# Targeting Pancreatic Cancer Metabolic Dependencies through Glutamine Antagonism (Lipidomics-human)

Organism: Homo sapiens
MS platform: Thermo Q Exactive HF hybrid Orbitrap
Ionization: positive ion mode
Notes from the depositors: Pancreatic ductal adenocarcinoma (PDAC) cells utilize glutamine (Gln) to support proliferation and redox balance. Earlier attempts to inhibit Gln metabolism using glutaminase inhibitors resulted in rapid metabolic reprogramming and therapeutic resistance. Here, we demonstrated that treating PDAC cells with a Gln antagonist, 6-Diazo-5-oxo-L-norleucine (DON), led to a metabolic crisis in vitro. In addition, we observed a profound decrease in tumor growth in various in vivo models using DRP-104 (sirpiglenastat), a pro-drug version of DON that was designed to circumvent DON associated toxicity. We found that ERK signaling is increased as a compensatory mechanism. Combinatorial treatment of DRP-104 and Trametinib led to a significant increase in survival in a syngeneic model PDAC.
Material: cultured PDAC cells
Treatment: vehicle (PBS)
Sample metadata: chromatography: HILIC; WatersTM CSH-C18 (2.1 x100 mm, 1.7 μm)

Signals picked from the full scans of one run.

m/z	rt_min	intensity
262.052	8.97	3.6e4
96.081	8.97	3.5e4
126.104	8.97	2.4e4
139.119	8.97	2.3e4
221.026	8.97	2.2e4
310.176	8.97	2.1e4
116.048	8.99	1.2e5
77.738	8.99	5.7e4
297.078	8.99	3.1e4
390.190	8.99	3.0e4
273.111	8.99	2.8e4
374.213	8.99	2.4e4
279.112	8.99	2.4e4
196.026	8.99	1.9e4
119.083	9.01	7.8e4
268.085	9.01	5.6e4
336.120	9.01	4.8e4
320.152	9.01	4.1e4
244.100	9.01	3.6e4
228.122	9.01	2.6e4
113.035	9.01	2.5e4
335.086	9.01	2.4e4
72.093	9.03	1.6e5
212.040	9.03	1.0e5
77.762	9.03	7.7e4
124.126	9.03	6.9e4
298.161	9.03	4.6e4
77.104	9.03	3.7e4
319.060	9.03	3.1e4
165.114	9.03	2.6e4
129.066	9.03	2.2e4
296.076	9.03	2.2e4
77.773	9.06	5.5e4
148.072	9.06	2.5e4
150.059	9.06	2.3e4
203.276	9.06	2.0e4
77.760	9.08	7.2e4
224.058	9.08	6.6e4
77.738	9.08	6.6e4
121.495	9.08	3.7e4
121.518	9.08	3.1e4
115.123	9.08	3.0e4
115.051	9.08	2.8e4
220.040	9.08	2.6e4
165.070	9.08	2.1e4
77.773	9.10	9.9e4
121.484	9.10	7.8e4
72.070	9.10	4.7e4
312.122	9.10	4.5e4
296.144	9.10	3.0e4
256.175	9.10	3.0e4
181.170	9.10	2.0e4
121.441	9.12	1.1e5
547.165	9.12	4.2e4
115.798	9.15	1.6e5
116.345	9.15	1.5e5
68.050	9.15	8.3e4
77.727	9.15	7.1e4
77.784	9.15	3.8e4
77.729	9.17	1.0e5
131.162	9.17	8.5e4
154.026	9.17	5.3e4
240.108	9.17	4.4e4
121.490	9.17	4.3e4
101.985	9.17	3.4e4
93.470	9.17	3.4e4
240.588	9.17	3.2e4
261.120	9.17	2.1e4
485.947	9.19	1.5e5
77.773	9.19	1.5e5
77.728	9.19	1.4e5
157.097	9.19	9.3e4
77.716	9.19	7.1e4
260.037	9.19	5.7e4
77.767	9.19	5.6e4
144.066	9.19	5.6e4
77.750	9.19	5.3e4
77.784	9.19	4.4e4
77.765	9.19	4.0e4
105.045	9.19	3.0e4
220.093	9.21	1.6e5
77.728	9.21	1.4e5
80.050	9.21	1.1e5
121.461	9.21	1.1e5
219.019	9.21	8.0e4
174.160	9.21	7.5e4
408.110	9.21	7.4e4
194.048	9.21	6.2e4
77.767	9.21	5.9e4
121.518	9.21	5.2e4
121.453	9.21	4.2e4
121.459	9.21	3.9e4
77.756	9.21	3.6e4
93.474	9.21	3.6e4
428.107	9.21	3.4e4
98.072	9.21	3.0e4
105.222	9.21	2.4e4
105.954	9.21	2.3e4
121.442	9.23	1.6e5
384.143	9.23	1.6e5
327.158	9.23	1.5e5
98.061	9.23	1.3e5
231.134	9.23	9.3e4
406.125	9.23	9.1e4
121.466	9.23	8.2e4
543.156	9.23	8.1e4
77.774	9.23	7.6e4
77.758	9.23	6.2e4
293.047	9.23	5.8e4
115.686	9.23	5.6e4
116.458	9.23	5.2e4
121.765	9.23	4.7e4
195.044	9.23	4.6e4
77.785	9.23	4.5e4
277.097	9.23	4.5e4
253.115	9.23	4.5e4
93.472	9.23	4.5e4
215.976	9.23	4.2e4
77.796	9.23	4.0e4
77.779	9.23	3.8e4
77.777	9.23	3.7e4
207.124	9.23	3.2e4
203.139	9.23	2.8e4
121.487	9.25	1.6e5
310.107	9.25	1.6e5
77.741	9.25	1.6e5
77.729	9.25	1.6e5
116.367	9.25	1.5e5
121.530	9.25	1.3e5
269.080	9.25	1.2e5
485.956	9.25	1.1e5
368.165	9.25	9.1e4
294.129	9.25	9.0e4
77.769	9.25	8.3e4
121.497	9.25	8.3e4
79.042	9.25	8.2e4
77.717	9.25	8.1e4
235.036	9.25	7.9e4
77.764	9.25	6.7e4
77.751	9.25	6.4e4
74.073	9.25	6.2e4
74.024	9.25	6.1e4
221.017	9.25	6.0e4
390.157	9.25	5.4e4
172.133	9.25	4.4e4
344.227	9.25	4.4e4
77.756	9.25	4.3e4
77.752	9.25	4.1e4
315.029	9.25	4.1e4
86.956	9.25	3.9e4
77.744	9.25	3.8e4
77.706	9.25	3.5e4
77.706	9.25	3.4e4
244.094	9.25	3.2e4
77.723	9.25	3.2e4
77.754	9.25	3.0e4
216.028	9.25	2.5e4
222.091	9.25	2.5e4
77.763	9.28	1.2e5
68.050	9.28	9.9e4
332.088	9.28	9.1e4
486.125	9.28	7.1e4
121.519	9.28	6.5e4
189.123	9.28	5.7e4
75.088	9.28	4.7e4
77.743	9.28	3.1e4
350.101	9.28	2.8e4
84.012	9.28	2.3e4
121.464	9.30	1.7e5
121.530	9.30	1.3e5
77.768	9.30	7.1e4
390.148	9.30	6.9e4
71.073	9.30	5.8e4
77.756	9.30	5.5e4
213.054	9.30	5.0e4
158.154	9.30	4.1e4
77.785	9.30	3.8e4
181.170	9.30	3.2e4
121.574	9.30	3.2e4
168.069	9.30	2.4e4
121.443	9.32	1.1e5
485.770	9.32	7.5e4
485.940	9.32	5.9e4
121.468	9.32	4.4e4
77.735	9.32	3.3e4
327.007	9.32	2.5e4
212.038	9.34	7.9e4
283.175	9.34	5.6e4
182.023	9.34	4.6e4
151.096	9.34	3.9e4
77.772	9.34	3.5e4
329.004	9.34	2.5e4
724.840	9.34	2.2e4
121.510	9.36	1.4e5
82.014	9.36	1.1e5
125.954	9.36	1.1e5
121.442	9.36	8.8e4
77.775	9.36	7.0e4
77.742	9.36	6.7e4
160.097	9.36	6.4e4
121.497	9.36	5.0e4
357.073	9.36	4.6e4
156.073	9.36	4.2e4
120.102	9.36	4.0e4
203.170	9.36	3.4e4
450.154	9.36	2.3e4
177.112	9.36	2.0e4
103.033	9.39	7.8e4
279.093	9.39	5.5e4
335.091	9.39	5.1e4
359.239	9.39	3.4e4
190.107	9.42	1.3e5
302.081	9.42	7.0e4
175.058	9.42	4.4e4
282.002	9.42	4.3e4
382.315	9.42	3.5e4
245.077	9.42	3.2e4
139.119	9.42	2.7e4
258.108	9.42	2.0e4
226.045	9.44	1.5e5
252.107	9.44	5.5e4
121.420	9.44	3.0e4
89.060	9.44	2.4e4
328.160	9.44	2.2e4
228.232	9.44	2.2e4
136.048	9.46	1.0e5
165.017	9.46	7.9e4
401.101	9.46	6.4e4
411.128	9.46	3.6e4
234.097	9.46	3.0e4
284.134	9.46	2.7e4
160.076	9.46	2.2e4
212.150	9.49	1.0e5
114.055	9.49	7.2e4
173.081	9.49	7.2e4
103.055	9.49	6.2e4
121.443	9.49	4.9e4
203.275	9.49	3.0e4
262.058	9.49	2.9e4
252.049	9.49	2.6e4
206.081	9.49	2.1e4
195.088	9.49	2.0e4
101.070	9.51	1.1e5
84.081	9.51	1.1e5
212.038	9.51	9.2e4
77.763	9.51	9.2e4
183.078	9.51	6.0e4
144.096	9.51	5.7e4
204.220	9.51	3.5e4
115.095	9.51	3.2e4
193.095	9.51	3.0e4
164.070	9.51	2.8e4
129.064	9.51	2.6e4
77.039	9.51	2.5e4
270.315	9.51	2.4e4
285.069	9.51	2.3e4
137.073	9.51	2.1e4
191.111	9.51	2.0e4
134.060	9.54	1.5e5
107.049	9.54	8.4e4
204.072	9.54	7.0e4
121.531	9.54	7.0e4
137.060	9.54	6.8e4
148.039	9.54	6.6e4
123.020	9.54	4.5e4
109.065	9.54	4.1e4
423.083	9.54	4.1e4
285.021	9.54	3.7e4
251.054	9.54	3.7e4
271.081	9.54	3.5e4
119.026	9.54	2.7e4
288.202	9.54	2.7e4
215.094	9.54	2.4e4
145.068	9.54	2.4e4
216.226	9.54	2.3e4
150.055	9.54	2.2e4
485.779	9.54	2.2e4
261.054	9.56	1.3e5
162.148	9.56	8.1e4
204.087	9.56	7.4e4
83.061	9.56	6.1e4
286.103	9.56	6.0e4
129.092	9.56	2.9e4
301.047	9.56	2.5e4
144.066	9.56	2.3e4
260.196	9.56	1.9e4
212.151	9.58	8.6e4
170.092	9.58	8.4e4
136.105	9.58	8.1e4
260.020	9.58	5.8e4
244.129	9.58	4.6e4
146.081	9.58	3.0e4
203.276	9.58	2.9e4
194.113	9.58	2.7e4
77.718	9.58	2.6e4
274.092	9.58	2.3e4
134.081	9.58	2.1e4
229.079	9.60	1.0e5
182.024	9.60	4.0e4
240.142	9.60	2.4e4
121.509	9.62	8.7e4
244.079	9.62	4.4e4
96.045	9.62	2.2e4
105.074	9.62	2.2e4
120.081	9.64	9.5e4
212.038	9.64	8.0e4
168.069	9.64	5.3e4
207.639	9.64	3.3e4
99.056	9.64	3.2e4
98.072	9.64	3.2e4
236.952	9.64	2.5e4
195.926	9.64	2.0e4
134.118	9.66	5.9e4
138.055	9.66	4.6e4
233.063	9.66	4.3e4
371.112	9.66	3.4e4
380.111	9.66	2.7e4
227.175	9.66	2.4e4
166.064	9.69	8.2e4
121.465	9.69	7.4e4
186.076	9.69	3.7e4
233.914	9.69	3.2e4
197.165	9.69	3.1e4
220.064	9.69	2.7e4
105.954	9.69	2.2e4
98.097	9.69	2.1e4
77.763	9.71	6.1e4
165.068	9.71	6.1e4
163.053	9.71	4.4e4
130.933	9.71	4.1e4
163.988	9.71	3.0e4
161.624	9.71	3.0e4
235.913	9.71	2.8e4
145.014	9.71	2.3e4
108.081	9.71	2.2e4
282.119	9.73	1.7e5
344.090	9.73	9.3e4
197.008	9.73	7.3e4
258.119	9.73	6.4e4
103.039	9.73	5.4e4
265.144	9.73	3.3e4
121.488	9.73	3.3e4
212.986	9.73	3.1e4
100.025	9.73	2.7e4
203.171	9.73	2.6e4
194.096	9.73	2.4e4
98.995	9.73	2.4e4
136.950	9.73	2.4e4
77.742	9.73	2.3e4
181.031	9.73	2.2e4
428.275	9.73	2.2e4
291.021	9.73	2.1e4
215.223	9.75	1.8e5
98.985	9.75	1.6e5
164.995	9.75	1.6e5
102.092	9.75	1.3e5
163.110	9.75	9.7e4
269.039	9.75	7.6e4
171.959	9.75	7.4e4
155.982	9.75	7.0e4
173.021	9.75	6.1e4
165.113	9.75	3.7e4
140.011	9.75	3.0e4
150.077	9.75	2.6e4
204.220	9.75	2.5e4
87.045	9.75	2.5e4
256.980	9.75	2.4e4
339.344	9.75	2.2e4
161.662	9.75	2.2e4
162.564	9.75	2.1e4
326.030	9.75	2.0e4
213.016	9.78	1.1e5
122.007	9.78	3.6e4
485.956	9.78	3.1e4
109.076	9.78	3.1e4
234.998	9.78	2.1e4
277.089	9.80	8.7e4
146.085	9.80	8.2e4
96.958	9.80	7.9e4
121.510	9.80	6.1e4
195.975	9.80	3.0e4
212.986	9.80	2.9e4
101.985	9.80	2.8e4
137.984	9.82	6.5e4
77.764	9.82	4.4e4
148.039	9.82	2.6e4
122.097	9.82	2.0e4
128.954	9.84	1.1e5
162.929	9.84	4.4e4
202.922	9.84	2.4e4
304.936	9.84	2.0e4
120.973	9.84	2.0e4
343.233	9.86	1.1e5
203.103	9.86	7.1e4
140.021	9.86	4.6e4
276.051	9.86	4.3e4
122.027	9.86	3.8e4
262.128	9.86	3.5e4
218.048	9.86	3.2e4
198.063	9.86	3.2e4
